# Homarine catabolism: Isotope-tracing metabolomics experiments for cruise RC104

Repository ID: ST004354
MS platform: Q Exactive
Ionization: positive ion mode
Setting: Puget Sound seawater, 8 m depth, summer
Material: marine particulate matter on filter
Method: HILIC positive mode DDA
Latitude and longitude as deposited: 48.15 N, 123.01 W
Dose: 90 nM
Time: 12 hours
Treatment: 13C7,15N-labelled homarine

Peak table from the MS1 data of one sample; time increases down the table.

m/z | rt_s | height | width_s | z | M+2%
714.0283 | 622 | 1.8e4 | 56 | - | -
166.1090 | 622 | 1.7e4 | 14 | - | -
158.1177 | 622 | 1.5e4 | 14 | - | -
104.0373 | 622 | 1.2e4 | 51 | - | -
718.0225 | 623 | 4.3e4 | 66 | - | -
93.0453 | 623 | 2.7e4 | 226 | - | -
658.0665 | 623 | 2.6e4 | 39 | - | -
262.1457 | 623 | 2.4e4 | 14 | - | -
135.0657 | 623 | 1.9e4 | 7 | - | -
97.0401 | 623 | 1.3e4 | 64 | - | -
130.0501 | 625 | 5.8e4 | 30 | - | -
61.0114 | 625 | 2.3e4 | 5 | - | -
143.1544 | 625 | 1.9e4 | 64 | - | -
343.2956 | 625 | 1.8e4 | 12 | - | -
82.0532 | 625 | 9.1e3 | 19 | - | -
88.0642 | 626 | 4.9e4 | 52 | - | -
720.0194 | 626 | 3.6e4 | 33 | - | -
137.1155 | 626 | 2.4e4 | 144 | - | -
115.0869 | 626 | 1.8e4 | 20 | - | -
219.1169 | 626 | 1.7e4 | 12 | - | -
817.0763 | 626 | 1.7e4 | 10 | - | -
739.1012 | 626 | 1.6e4 | 49 | - | -
226.1590 | 626 | 1.6e4 | 81 | - | -
109.0764 | 626 | 8.4e3 | 12 | - | -
716.0252 | 627 | 4.2e4 | 37 | - | -
503.0509 | 627 | 3.2e4 | 36 | - | -
870.0798 | 627 | 2.9e4 | 35 | - | -
741.0983 | 627 | 2.6e4 | 40 | - | -
71.0378 | 627 | 2.5e4 | 44 | - | -
819.0731 | 627 | 2.1e4 | 6 | - | -
711.5685 | 627 | 2.0e4 | 17 | - | -
232.0438 | 627 | 1.9e4 | 45 | - | -
874.5729 | 627 | 1.6e4 | 24 | - | -
172.1526 | 627 | 1.2e4 | 36 | - | -
71.0692 | 627 | 1.1e4 | 14 | - | -
664.0572 | 627 | 1.1e4 | 30 | - | -
605.0633 | 628 | 6.2e4 | 33 | - | -
549.0649 | 628 | 3.4e4 | 33 | - | -
135.0766 | 628 | 3.2e4 | 4 | - | -
105.0906 | 628 | 1.9e4 | 48 | - | -
